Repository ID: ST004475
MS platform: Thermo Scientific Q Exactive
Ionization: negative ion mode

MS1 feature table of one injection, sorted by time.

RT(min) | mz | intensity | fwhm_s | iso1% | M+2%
1.29 | 256.996 | 1.2e5 | 7 | - | -
1.29 | 169.051 | 1.2e5 | 12 | - | -
1.29 | 130.059 | 1.2e5 | 19 | - | -
1.29 | 146.046 | 1.1e5 | 5 | - | -
1.29 | 219.124 | 1.1e5 | 6 | - | -
1.29 | 286.974 | 9.8e4 | 6 | - | -
1.29 | 127.051 | 8.8e4 | 13 | - | -
1.29 | 125.036 | 8.5e4 | 13 | - | -
1.29 | 186.077 | 8.3e4 | 6 | - | -
1.30 | 117.019 | 2.7e5 | 26 | - | -
1.30 | 103.957 | 2.1e5 | 7 | - | -
1.30 | 283.029 | 1.8e5 | 10 | - | -
1.30 | 220.996 | 1.5e5 | 11 | - | -
1.30 | 173.118 | 1.4e5 | 14 | - | -
1.30 | 232.975 | 1.3e5 | 10 | - | -
1.30 | 126.936 | 1.2e5 | 7 | - | -
1.30 | 180.813 | 1.2e5 | 3 | - | -
1.30 | 144.067 | 1.1e5 | 14 | - | -
1.30 | 112.015 | 1.1e5 | 11 | - | -
1.30 | 338.998 | 8.5e4 | 6 | - | -
1.30 | 123.009 | 7.9e4 | 6 | - | -
1.30 | 108.046 | 7.6e4 | 14 | - | -
1.31 | 127.040 | 3.4e5 | 14 | - | -
1.31 | 173.082 | 3.3e5 | 10 | - | -
1.31 | 148.906 | 3.3e5 | 7 | - | -
1.31 | 263.012 | 1.9e5 | 9 | - | -
1.31 | 157.871 | 1.9e5 | 10 | - | -
1.31 | 116.035 | 1.8e5 | 11 | - | -
1.31 | 158.082 | 1.8e5 | 10 | - | -
1.31 | 235.974 | 1.6e5 | 12 | - | -
1.31 | 164.035 | 1.5e5 | 13 | - | -
1.31 | 345.015 | 1.3e5 | 7 | - | -
1.31 | 180.812 | 1.3e5 | 3 | - | -
1.31 | 166.014 | 1.1e5 | 14 | - | -
1.31 | 170.082 | 8.9e4 | 7 | - | -
1.31 | 239.033 | 8.9e4 | 9 | - | -
1.31 | 273.098 | 8.7e4 | 6 | - | -
1.31 | 202.072 | 7.8e4 | 3 | - | -
1.31 | 128.933 | 7.7e4 | 7 | - | -
1.32 | 169.850 | 3.4e5 | 5 | - | -
1.32 | 93.035 | 2.9e5 | 14 | - | -
1.32 | 219.087 | 2.4e5 | 11 | - | -
1.32 | 454.188 | 2.4e5 | 9 | - | -
1.32 | 133.051 | 2.2e5 | 9 | - | -
1.32 | 167.851 | 2.2e5 | 5 | - | -
1.32 | 94.972 | 2.2e5 | 13 | - | -
1.32 | 127.077 | 1.6e5 | 11 | - | -
1.32 | 328.984 | 1.4e5 | 7 | - | -
1.32 | 135.971 | 1.4e5 | 10 | - | -
1.32 | 131.035 | 1.4e5 | 26 | - | -
1.32 | 72.993 | 1.3e5 | 13 | - | -
1.32 | 171.848 | 1.1e5 | 3 | - | -
1.32 | 164.042 | 8.9e4 | 9 | - | -
1.32 | 216.096 | 8.8e4 | 4 | - | -
1.32 | 250.019 | 8.2e4 | 5 | - | -
1.32 | 88.998 | 5.2e4 | 9 | - | -
1.33 | 143.991 | 2.9e5 | 10 | - | -
1.33 | 147.066 | 2.6e5 | 10 | - | -
1.33 | 191.092 | 2.5e5 | 10 | - | -
1.33 | 112.041 | 2.2e5 | 14 | - | -
1.33 | 213.077 | 1.9e5 | 13 | - | -
1.33 | 246.008 | 1.4e5 | 7 | - | -
1.33 | 161.045 | 1.2e5 | 21 | - | -
1.33 | 125.061 | 1.1e5 | 13 | - | -
1.33 | 172.040 | 9.7e4 | 8 | - | -
1.33 | 275.045 | 9.0e4 | 5 | - | -
1.33 | 263.113 | 7.4e4 | 9 | - | -
1.33 | 168.030 | 6.8e4 | 12 | - | -
1.33 | 165.067 | 5.7e4 | 11 | - | -
1.33 | 243.087 | 5.7e4 | 7 | - | -
1.34 | 157.872 | 3.2e5 | 9 | - | -
1.34 | 187.061 | 2.5e5 | 11 | - | -
1.34 | 189.077 | 2.1e5 | 10 | - | -
1.34 | 283.080 | 2.0e5 | 15 | - | -
1.34 | 116.935 | 1.8e5 | 13 | - | -
1.34 | 159.103 | 1.7e5 | 15 | - | -
1.34 | 115.921 | 1.7e5 | 11 | - | -
1.34 | 153.982 | 1.5e5 | 7 | - | -
1.34 | 172.098 | 1.4e5 | 9 | - | -
1.34 | 110.976 | 1.2e5 | 6 | - | -
1.34 | 146.025 | 1.1e5 | 14 | - | -
1.34 | 92.034 | 1.1e5 | 16 | - | -
1.34 | 203.056 | 9.9e4 | 5 | - | -
1.34 | 168.067 | 9.8e4 | 7 | - | -
1.34 | 178.051 | 8.9e4 | 10 | - | -
1.34 | 130.944 | 7.9e4 | 7 | - | -
1.34 | 216.106 | 7.6e4 | 5 | - | -
1.34 | 188.035 | 6.5e4 | 12 | - | -
1.35 | 104.021 | 2.9e5 | 11 | - | -
1.35 | 200.986 | 2.0e5 | 10 | - | -
1.35 | 115.004 | 2.0e5 | 14 | - | -
1.35 | 249.027 | 1.6e5 | 8 | - | -
1.35 | 202.029 | 1.5e5 | 15 | - | -
1.35 | 314.975 | 1.3e5 | 14 | - | -
1.35 | 162.020 | 1.0e5 | 12 | - | -
1.35 | 163.040 | 9.0e4 | 13 | - | -
1.35 | 365.118 | 7.5e4 | 4 | - | -
1.35 | 174.987 | 6.3e4 | 5 | - | -
1.36 | 144.045 | 2.3e5 | 15 | - | -
1.36 | 124.052 | 1.4e5 | 18 | - | -
1.36 | 142.917 | 1.2e5 | 4 | - | -
1.36 | 205.072 | 8.1e4 | 11 | - | -
1.36 | 866.591 | 7.8e4 | 19 | - | -
1.36 | 123.858 | 4.8e4 | 6 | - | -
1.37 | 113.025 | 2.8e5 | 10 | - | -
1.37 | 121.944 | 8.1e4 | 9 | - | -
1.37 | 108.022 | 6.0e4 | 5 | - | -
1.38 | 119.947 | 2.9e5 | 4 | - | -
1.38 | 138.860 | 2.7e5 | 10 | - | -
1.38 | 83.049 | 1.1e5 | 15 | - | -
1.38 | 127.874 | 8.9e4 | 10 | - | -
1.38 | 187.861 | 6.5e4 | 3 | - | -
1.39 | 427.169 | 2.8e5 | 7 | - | -
1.39 | 868.607 | 1.3e5 | 19 | - | -
1.39 | 409.253 | 9.9e4 | 5 | - | -
1.39 | 429.166 | 9.5e4 | 4 | - | -
1.39 | 139.023 | 9.4e4 | 21 | - | -
1.39 | 277.016 | 8.4e4 | 2 | - | -
1.39 | 143.868 | 8.3e4 | 6 | - | -
1.39 | 353.014 | 6.5e4 | 3 | - | -
1.39 | 77.015 | 5.8e4 | 15 | - | -
1.40 | 189.861 | 3.6e5 | 5 | - | -
1.40 | 183.005 | 1.5e5 | 11 | - | -
1.40 | 514.284 | 1.2e5 | 12 | - | -
1.40 | 864.575 | 1.0e5 | 19 | - | -
1.40 | 152.035 | 8.7e4 | 15 | - | -
1.40 | 191.857 | 8.5e4 | 5 | - | -
1.40 | 278.995 | 7.3e4 | 5 | - | -
1.40 | 129.870 | 6.0e4 | 5 | - | -
1.40 | 96.939 | 5.7e4 | 12 | - | -
1.41 | 136.862 | 3.1e5 | 17 | - | -
1.41 | 195.723 | 3.0e5 | 5 | - | -
1.41 | 171.831 | 2.3e5 | 17 | - | -
1.41 | 199.714 | 1.7e5 | 5 | - | -
1.41 | 83.001 | 1.0e5 | 12 | - | -
1.41 | 182.009 | 9.4e4 | 9 | - | -
1.41 | 270.798 | 6.3e4 | 7 | - | -
1.41 | 84.022 | 4.6e4 | 6 | - | -
1.41 | 157.863 | 3.7e5 | 7 | - | -
1.41 | 173.829 | 1.8e5 | 17 | - | -
1.41 | 175.840 | 1.5e5 | 5 | - | -
1.41 | 209.949 | 1.0e5 | 5 | - | -
1.41 | 158.863 | 5.4e4 | 7 | - | -
1.41 | 97.973 | 5.0e4 | 13 | - | -
1.42 | 221.852 | 1.6e5 | 10 | - | -
1.42 | 173.842 | 1.3e5 | 5 | - | -
1.42 | 150.887 | 1.0e5 | 15 | - | -
1.42 | 210.842 | 6.3e4 | 10 | - | -
1.42 | 84.009 | 6.1e4 | 30 | - | -
1.43 | 176.836 | 3.6e5 | 5 | - | -
1.43 | 156.866 | 2.8e5 | 7 | - | -
1.43 | 219.855 | 1.7e5 | 7 | - | -
1.43 | 152.884 | 1.0e5 | 16 | - | -
1.43 | 184.927 | 9.3e4 | 6 | - | -
1.43 | 817.578 | 7.7e4 | 18 | - | -
1.43 | 170.848 | 7.4e4 | 5 | - | -
1.43 | 143.023 | 6.0e4 | 5 | - | -
1.43 | 208.845 | 4.4e4 | 12 | - | -
1.43 | 246.913 | 3.8e4 | 5 | - | -
1.44 | 182.930 | 2.8e5 | 5 | - | -
1.44 | 151.874 | 1.9e5 | 7 | - | -
1.44 | 333.091 | 1.5e5 | 14 | - | -
1.44 | 138.890 | 1.2e5 | 5 | - | -
1.44 | 162.773 | 6.9e4 | 22 | - | -
1.44 | 869.610 | 5.7e4 | 18 | - | -
1.44 | 193.108 | 5.7e4 | 37 | - | -
1.44 | 177.860 | 5.3e4 | 9 | - | -
1.44 | 842.581 | 4.9e4 | 16 | - | -
1.45 | 168.832 | 3.4e5 | 10 | - | -
1.45 | 155.911 | 2.8e5 | 9 | 16 | 73
1.45 | 130.996 | 2.4e5 | 13 | - | -
1.45 | 192.049 | 1.3e5 | 11 | - | -
1.45 | 194.956 | 1.2e5 | 16 | - | -
1.45 | 180.860 | 9.7e4 | 7 | - | -
1.45 | 369.068 | 6.8e4 | 3 | - | -
1.45 | 214.988 | 6.6e4 | 9 | - | -
1.45 | 170.829 | 6.2e4 | 13 | - | -
1.45 | 865.578 | 5.1e4 | 17 | - | -
1.45 | 174.861 | 5.1e4 | 8 | - | -
1.45 | 154.881 | 5.0e4 | 11 | - | -
1.45 | 96.009 | 3.9e4 | 8 | - | -
1.46 | 195.899 | 2.4e5 | 6 | - | -
1.46 | 130.957 | 1.1e5 | 18 | - | -
1.46 | 227.023 | 1.0e5 | 12 | - | -
1.46 | 173.004 | 8.8e4 | 13 | - | -
1.46 | 248.973 | 8.7e4 | 17 | - | -
1.46 | 162.906 | 6.3e4 | 8 | - | -
1.46 | 178.859 | 5.7e4 | 8 | - | -
1.46 | 152.937 | 5.4e4 | 14 | - | -
1.46 | 276.978 | 5.0e4 | 6 | - | -
1.46 | 159.905 | 4.9e4 | 3 | - | -
1.46 | 317.059 | 3.6e4 | 6 | - | -
1.47 | 148.864 | 4.5e4 | 17 | - | -
1.47 | 155.046 | 4.1e4 | 6 | - | -
1.48 | 128.999 | 3.0e5 | 16 | - | -
1.48 | 176.981 | 1.1e5 | 20 | - | -
1.48 | 83.001 | 5.8e4 | 3 | - | -
1.48 | 87.020 | 4.6e4 | 28 | - | -
1.48 | 254.938 | 4.0e4 | 12 | - | -
1.48 | 154.934 | 4.0e4 | 14 | - | -
1.48 | 132.954 | 3.4e4 | 18 | - | -
1.49 | 136.893 | 1.2e5 | 6 | - | -
1.49 | 168.914 | 1.1e5 | 19 | - | -
1.49 | 170.911 | 7.5e4 | 18 | - | -
1.49 | 125.024 | 4.3e4 | 14 | - | -
1.49 | 179.035 | 3.3e4 | 12 | - | -
1.50 | 132.886 | 5.1e4 | 17 | - | -
1.51 | 128.892 | 1.5e5 | 19 | - | -
1.51 | 132.946 | 5.8e4 | 18 | - | -
1.52 | 198.954 | 1.9e5 | 17 | - | -
1.52 | 133.051 | 4.5e4 | 9 | - | -
1.52 | 867.594 | 3.5e4 | 11 | - | -
1.52 | 88.015 | 3.4e4 | 26 | - | -
1.52 | 86.997 | 3.3e4 | 24 | - | -
1.53 | 130.889 | 1.5e5 | 18 | - | -
1.53 | 144.870 | 1.4e5 | 19 | - | -
1.53 | 816.531 | 1.2e5 | 15 | 50 | 35
1.53 | 252.941 | 1.0e5 | 16 | - | -
1.53 | 197.958 | 4.2e4 | 15 | - | -
1.53 | 194.906 | 3.1e4 | 7 | - | -
1.54 | 146.867 | 1.2e5 | 19 | - | -
1.54 | 144.075 | 3.5e4 | 23 | - | -
1.55 | 86.025 | 5.2e4 | 15 | - | -
1.55 | 117.976 | 3.8e4 | 17 | - | -
1.56 | 130.944 | 5.4e4 | 11 | - | -
1.56 | 164.042 | 3.3e4 | 8 | - | -
1.56 | 159.030 | 3.3e4 | 13 | - | -
1.57 | 116.934 | 7.0e4 | 2 | - | -
1.57 | 135.047 | 3.1e4 | 14 | - | -
1.58 | 139.998 | 6.7e4 | 16 | - | -
1.59 | 169.017 | 6.6e4 | 25 | - | -
1.59 | 158.871 | 4.9e4 | 14 | - | -
1.59 | 241.012 | 4.6e4 | 15 | - | -
1.59 | 82.954 | 4.5e4 | 14 | - | -
1.59 | 242.122 | 3.2e4 | 11 | - | -
1.60 | 406.167 | 2.1e5 | 8 | 21 | -
1.60 | 250.019 | 6.2e4 | 14 | - | -
1.60 | 275.045 | 5.8e4 | 14 | - | -
1.60 | 136.017 | 5.7e4 | 38 | - | -
1.61 | 141.071 | 2.5e5 | 7 | - | -
1.61 | 102.056 | 3.5e4 | 21 | - | -
1.61 | 128.933 | 3.5e4 | 16 | - | -
1.62 | 792.531 | 4.5e4 | 14 | - | -
1.62 | 134.945 | 3.4e4 | 5 | - | -
1.62 | 177.860 | 3.0e4 | 4 | - | -
1.66 | 197.720 | 8.3e4 | 2 | - | -
1.66 | 554.346 | 4.0e4 | 8 | - | -
1.67 | 115.004 | 4.0e4 | 6 | - | -
1.69 | 140.964 | 2.2e5 | 6 | - | -
1.69 | 160.777 | 5.1e4 | 7 | - | -
1.69 | 100.023 | 3.2e4 | 13 | - | -
1.70 | 195.723 | 7.3e4 | 6 | - | -
1.71 | 127.015 | 3.4e4 | 18 | - | -
1.72 | 148.028 | 3.8e4 | 10 | - | -
1.72 | 218.993 | 3.4e4 | 11 | - | -
1.75 | 129.006 | 6.6e4 | 29 | - | -
1.76 | 82.030 | 8.8e4 | 40 | - | -
1.76 | 197.720 | 6.7e4 | 5 | - | -
1.78 | 165.041 | 1.1e5 | 10 | - | -
1.78 | 140.964 | 1.0e5 | 6 | - | -
1.78 | 195.724 | 4.7e4 | 5 | - | -
1.80 | 307.078 | 3.1e4 | 9 | - | -
1.82 | 140.963 | 8.6e4 | 6 | - | -
1.82 | 258.819 | 4.7e4 | 8 | - | -
1.83 | 221.842 | 8.1e4 | 8 | - | -
1.83 | 179.842 | 7.1e4 | 13 | - | -
1.83 | 177.845 | 6.9e4 | 15 | - | -
1.83 | 206.942 | 5.1e4 | 15 | - | -
1.83 | 519.347 | 4.9e4 | 11 | 41 | -
1.83 | 301.826 | 4.4e4 | 11 | - | -
1.83 | 299.829 | 4.3e4 | 7 | - | -
1.83 | 185.155 | 3.7e4 | 46 | - | -
1.83 | 263.852 | 3.6e4 | 8 | - | -
1.83 | 269.838 | 3.5e4 | 9 | - | -
1.83 | 297.869 | 3.3e4 | 7 | - | -
1.84 | 259.816 | 2.5e5 | 8 | - | -
1.84 | 182.930 | 2.0e5 | 8 | 13 | -
1.84 | 219.845 | 1.2e5 | 9 | - | -
1.84 | 106.041 | 1.1e5 | 15 | - | -
1.84 | 223.849 | 7.2e4 | 7 | - | -
1.84 | 256.822 | 4.3e4 | 8 | - | -
1.84 | 253.827 | 3.8e4 | 9 | - | -
1.84 | 299.866 | 3.3e4 | 10 | - | -
1.85 | 195.976 | 1.3e5 | 11 | - | -
1.85 | 89.970 | 6.0e4 | 9 | - | -
1.85 | 261.813 | 3.0e4 | 8 | - | -
1.86 | 459.327 | 1.1e5 | 12 | 38 | -
1.86 | 164.984 | 4.5e4 | 15 | - | -
1.86 | 200.960 | 4.2e4 | 16 | - | -
1.86 | 187.107 | 3.4e4 | 12 | - | -
1.87 | 215.051 | 1.3e5 | 12 | - | -
1.87 | 144.970 | 5.5e4 | 12 | - | -
1.88 | 142.973 | 1.7e5 | 11 | - | -
1.88 | 87.973 | 7.0e4 | 13 | - | -
1.88 | 116.004 | 3.8e4 | 13 | - | -
1.88 | 208.991 | 3.7e4 | 17 | - | -
1.88 | 125.946 | 3.0e4 | 8 | - | -
1.90 | 186.104 | 3.1e5 | 14 | - | -
1.90 | 140.976 | 1.8e5 | 10 | - | -
1.90 | 193.979 | 1.1e5 | 11 | - | -
1.90 | 218.031 | 8.0e4 | 9 | - | -
1.90 | 146.966 | 7.6e4 | 5 | - | -
1.90 | 197.973 | 7.0e4 | 11 | - | -
1.90 | 105.046 | 3.7e4 | 15 | - | -
1.90 | 123.949 | 3.6e4 | 9 | - | -
1.90 | 97.965 | 3.2e4 | 7 | - | -
1.91 | 325.184 | 3.4e5 | 12 | 19 | 24
1.91 | 160.935 | 3.2e5 | 21 | - | -
1.91 | 126.905 | 2.7e5 | 11 | - | -
1.91 | 208.986 | 2.2e5 | 6 | - | -
1.91 | 301.217 | 1.1e5 | 6 | - | -
1.91 | 94.965 | 8.7e4 | 8 | - | -
1.91 | 210.983 | 7.4e4 | 5 | - | -
1.91 | 181.135 | 6.0e4 | 12 | - | -
1.92 | 221.155 | 3.5e5 | 2 | - | -
1.92 | 341.137 | 3.1e5 | 2 | - | -
1.92 | 365.246 | 3.1e5 | 4 | - | -
1.92 | 281.249 | 2.6e5 | 3 | 19 | -
1.92 | 299.202 | 2.3e5 | 2 | - | -
1.92 | 139.998 | 2.2e5 | 4 | - | -
1.92 | 297.153 | 2.1e5 | 11 | - | -
1.92 | 399.179 | 1.9e5 | 2 | - | -
1.92 | 113.061 | 1.6e5 | 10 | - | -
1.92 | 393.278 | 1.5e5 | 4 | - | -
1.92 | 220.147 | 1.3e5 | 2 | - | -
1.92 | 299.259 | 1.2e5 | 3 | - | -
1.92 | 411.179 | 1.1e5 | 2 | - | -
1.92 | 415.174 | 1.1e5 | 2 | - | -
1.92 | 367.244 | 9.7e4 | 3 | - | -
1.92 | 279.233 | 9.5e4 | 3 | - | -
1.92 | 295.264 | 7.4e4 | 3 | - | -
1.92 | 269.249 | 7.2e4 | 4 | - | -
1.92 | 473.216 | 7.1e4 | 2 | - | -
1.92 | 236.096 | 6.6e4 | 2 | - | -
1.92 | 196.011 | 6.5e4 | 2 | - | -
1.92 | 241.217 | 6.2e4 | 3 | - | -
1.92 | 339.200 | 6.1e4 | 13 | - | -
1.92 | 253.217 | 4.9e4 | 5 | - | -
1.92 | 195.139 | 4.8e4 | 3 | - | -
1.92 | 379.197 | 4.3e4 | 7 | - | -
1.92 | 177.092 | 3.7e4 | 24 | - | -
1.92 | 139.076 | 3.4e4 | 32 | - | -
1.93 | 582.378 | 3.7e5 | 3 | - | -
1.93 | 259.119 | 3.3e5 | 2 | - | -
1.93 | 271.228 | 3.1e5 | 2 | - | -
1.93 | 95.025 | 3.0e5 | 3 | - | -
1.93 | 269.212 | 2.8e5 | 2 | - | -
1.93 | 241.031 | 2.7e5 | 2 | - | -
1.93 | 333.092 | 2.5e5 | 2 | - | -
1.93 | 205.035 | 2.5e5 | 2 | - | -
1.93 | 602.346 | 2.5e5 | 3 | 32 | -
1.93 | 213.150 | 2.3e5 | 3 | - | -
1.93 | 273.134 | 2.2e5 | 2 | - | -
1.93 | 123.057 | 2.2e5 | 3 | - | -
1.93 | 105.017 | 2.2e5 | 4 | - | -
1.93 | 480.309 | 2.2e5 | 3 | - | -
1.93 | 334.056 | 2.1e5 | 2 | - | -
1.93 | 241.073 | 1.9e5 | 2 | - | -
1.93 | 578.302 | 1.9e5 | 3 | - | -
1.93 | 192.049 | 1.8e5 | 2 | - | -
1.93 | 816.531 | 1.8e5 | 4 | 57 | 34
1.93 | 356.104 | 1.8e5 | 2 | - | -
1.93 | 129.020 | 1.7e5 | 4 | - | -
1.93 | 317.161 | 1.7e5 | 2 | - | -
1.93 | 578.346 | 1.7e5 | 2 | 27 | -
1.93 | 163.077 | 1.5e5 | 3 | - | -
1.93 | 331.176 | 1.4e5 | 3 | - | -
1.93 | 430.390 | 1.4e5 | 3 | - | -
1.93 | 319.176 | 1.3e5 | 3 | - | -
1.93 | 816.575 | 1.2e5 | 4 | 45 | -
1.93 | 201.113 | 1.2e5 | 3 | - | -
1.93 | 104.021 | 1.2e5 | 4 | - | -
1.93 | 554.302 | 1.2e5 | 2 | - | -
1.93 | 309.171 | 1.2e5 | 2 | - | -
1.93 | 452.278 | 1.2e5 | 2 | - | -
1.93 | 269.140 | 1.1e5 | 3 | - | -
1.93 | 433.236 | 1.1e5 | 2 | - | -
1.93 | 184.098 | 1.1e5 | 3 | - | -
1.93 | 229.108 | 1.1e5 | 4 | - | -
1.93 | 173.118 | 1.1e5 | 2 | - | -
1.93 | 333.156 | 1.0e5 | 2 | - | -
1.93 | 347.171 | 1.0e5 | 2 | - | -
1.93 | 257.140 | 1.0e5 | 2 | - | -
1.93 | 315.145 | 9.6e4 | 2 | - | -
1.93 | 307.140 | 9.3e4 | 2 | - | -
1.93 | 792.531 | 9.1e4 | 4 | - | -
1.93 | 301.166 | 8.7e4 | 3 | - | -
1.93 | 599.320 | 8.6e4 | 2 | - | -
1.93 | 137.072 | 8.5e4 | 2 | - | -
1.93 | 299.150 | 8.4e4 | 2 | - | -
1.93 | 275.114 | 8.3e4 | 2 | - | -
1.93 | 243.124 | 8.3e4 | 3 | - | -
1.93 | 391.198 | 8.2e4 | 2 | - | -
1.93 | 277.129 | 8.2e4 | 3 | - | -
1.93 | 313.239 | 8.0e4 | 3 | - | -
1.93 | 375.203 | 7.8e4 | 2 | - | -
1.93 | 227.165 | 7.8e4 | 3 | - | -
1.93 | 580.362 | 7.5e4 | 2 | - | -
1.93 | 287.150 | 7.0e4 | 2 | - | -
1.93 | 315.254 | 6.9e4 | 3 | - | -
